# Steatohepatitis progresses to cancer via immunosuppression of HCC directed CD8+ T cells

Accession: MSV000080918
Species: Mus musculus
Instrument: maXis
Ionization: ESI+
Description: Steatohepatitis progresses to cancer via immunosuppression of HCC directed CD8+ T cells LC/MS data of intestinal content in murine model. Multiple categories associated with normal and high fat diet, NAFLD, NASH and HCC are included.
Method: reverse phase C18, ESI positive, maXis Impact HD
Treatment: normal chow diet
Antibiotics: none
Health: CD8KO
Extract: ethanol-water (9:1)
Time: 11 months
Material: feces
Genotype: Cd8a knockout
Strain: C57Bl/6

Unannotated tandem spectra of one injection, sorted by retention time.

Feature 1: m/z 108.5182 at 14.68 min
77.9979 : 12;
86.0061 : 12;
87.0052 : 100;
94.0122 : 17;
96.0092 : 86;
96.9824 : 14;
97.0105 : 15;
98.0196 : 25;
99.9459 : 14;
100.0708 : 7;
106.0156 : 13

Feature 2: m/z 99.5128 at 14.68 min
74.9382 : 5;
87.0046 : 21;
88.0042 : 29;
96.0106 : 24;
97.0103 : 100;
98.0080 : 16

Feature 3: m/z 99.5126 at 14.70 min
79.0169 : 5;
87.0041 : 45;
88.0036 : 30;
88.9569 : 4;
89.0055 : 4;
92.9476 : 6;
96.0085 : 40;
97.0095 : 100;
98.0084 : 5

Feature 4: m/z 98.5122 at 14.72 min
74.9372 : 19;
77.9967 : 16;
86.0061 : 7;
87.0049 : 54;
88.0039 : 22;
90.0108 : 5;
90.9466 : 10;
95.0122 : 11;
96.0097 : 100;
97.0089 : 75

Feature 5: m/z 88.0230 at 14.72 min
75.0003 : 100;
86.0049 : 88

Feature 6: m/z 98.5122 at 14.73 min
86.0073 : 17;
87.0054 : 70;
87.1205 : 6;
87.9468 : 7;
88.0045 : 30;
88.9550 : 7;
89.0039 : 10;
90.9477 : 6;
91.0112 : 8;
95.0327 : 12;
96.0096 : 100;
96.9979 : 28;
97.0079 : 34

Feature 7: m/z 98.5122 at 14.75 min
74.9374 : 5;
83.0822 : 8;
87.0042 : 28;
88.0032 : 6;
88.0225 : 7;
90.0085 : 7;
90.9964 : 7;
95.0122 : 12;
96.0083 : 100;
96.0850 : 8;
96.1106 : 10;
97.0110 : 10

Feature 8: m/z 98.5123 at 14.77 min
78.9983 : 14;
86.0068 : 9;
87.0026 : 100;
88.0043 : 25;
90.0087 : 16;
90.9489 : 10;
96.0081 : 83;
97.0096 : 70

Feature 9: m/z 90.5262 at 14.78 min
77.9974 : 5;
87.0036 : 100;
88.0046 : 9;
88.0229 : 14

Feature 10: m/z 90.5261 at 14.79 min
79.0179 : 10;
87.0045 : 100;
88.0059 : 5;
88.0232 : 12

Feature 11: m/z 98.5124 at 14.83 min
86.0043 : 5;
87.0042 : 68;
95.0123 : 6;
96.0097 : 100

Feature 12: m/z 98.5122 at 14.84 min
86.0067 : 7;
87.0040 : 100;
95.0118 : 5;
96.0094 : 82

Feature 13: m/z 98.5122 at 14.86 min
78.0000 : 11;
86.0066 : 18;
87.0044 : 97;
88.0054 : 5;
90.9472 : 5;
95.0140 : 10;
96.0097 : 100

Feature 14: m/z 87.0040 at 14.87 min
84.0171 : 100;
87.0023 : 67

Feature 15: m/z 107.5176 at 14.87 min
75.0095 : 5;
84.0137 : 6;
85.9869 : 7;
86.0070 : 49;
88.9559 : 4;
90.9475 : 5;
93.0196 : 100;
95.0114 : 48;
96.0105 : 17;
97.0104 : 8;
97.9508 : 16;
102.0272 : 11;
104.0170 : 6

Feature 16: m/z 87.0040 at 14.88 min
75.0076 : 20;
80.0101 : 19;
84.0156 : 100

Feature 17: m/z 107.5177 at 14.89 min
78.0029 : 10;
84.0155 : 37;
86.0056 : 58;
86.0597 : 8;
87.0020 : 7;
90.9475 : 10;
93.0216 : 100;
95.0111 : 26;
96.0113 : 9;
102.0274 : 12;
104.0364 : 13

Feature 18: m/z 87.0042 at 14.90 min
77.9993 : 34;
84.0144 : 100

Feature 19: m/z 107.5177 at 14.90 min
77.0011 : 18;
82.9810 : 20;
84.0143 : 20;
84.0751 : 22;
86.0067 : 100;
87.0038 : 42;
93.0199 : 92;
95.0118 : 54;
96.9581 : 11;
97.9550 : 19;
104.8823 : 8;
105.0251 : 19;
105.0575 : 10

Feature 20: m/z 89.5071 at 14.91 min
77.9984 : 14;
86.0058 : 6;
87.0039 : 100

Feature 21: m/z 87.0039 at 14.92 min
75.0045 : 41;
78.0021 : 62;
80.0114 : 42;
82.9812 : 42;
84.0155 : 100;
87.0046 : 36

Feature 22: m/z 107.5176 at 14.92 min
75.0093 : 19;
80.0053 : 5;
84.0170 : 13;
86.0064 : 64;
92.9716 : 6;
93.0200 : 100;
93.0973 : 5;
93.1253 : 6;
95.0127 : 35;
98.0165 : 8;
102.0267 : 11;
104.0262 : 9;
106.0034 : 8

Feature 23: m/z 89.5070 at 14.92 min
77.9972 : 5;
86.0049 : 12;
87.0038 : 100

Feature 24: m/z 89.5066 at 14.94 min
77.9985 : 5;
86.0056 : 16;
87.0039 : 100

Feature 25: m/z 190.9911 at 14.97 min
84.9604 : 10;
90.9466 : 9;
121.9742 : 15;
134.9766 : 13;
146.9751 : 13;
148.9910 : 17;
151.9783 : 14;
163.9891 : 14;
164.9862 : 100;
165.9895 : 13;
167.0225 : 19;
168.9453 : 14;
172.9852 : 12;
174.9865 : 16

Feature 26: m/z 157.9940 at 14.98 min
90.9475 : 51;
97.9683 : 54;
106.9936 : 13;
113.9639 : 49;
114.9704 : 38;
115.9810 : 17;
117.9342 : 12;
131.9770 : 33;
132.9602 : 26;
134.9906 : 19;
135.9459 : 33;
142.9585 : 12;
150.9705 : 100;
153.9581 : 21

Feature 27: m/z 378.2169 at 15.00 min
146.9894 : 18;
148.9952 : 10;
228.0585 : 11;
238.0756 : 11;
253.0744 : 11;
291.8736 : 10;
335.1718 : 42;
336.1705 : 20;
337.1843 : 11;
339.2355 : 11;
353.1874 : 15;
355.1902 : 100;
356.2053 : 13;
375.2350 : 10

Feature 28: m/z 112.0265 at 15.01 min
77.9985 : 5;
87.0043 : 100;
88.0029 : 12;
90.9478 : 26;
96.0095 : 55;
97.0102 : 26;
99.0151 : 9;
99.9472 : 18;
105.0142 : 7;
106.0158 : 11
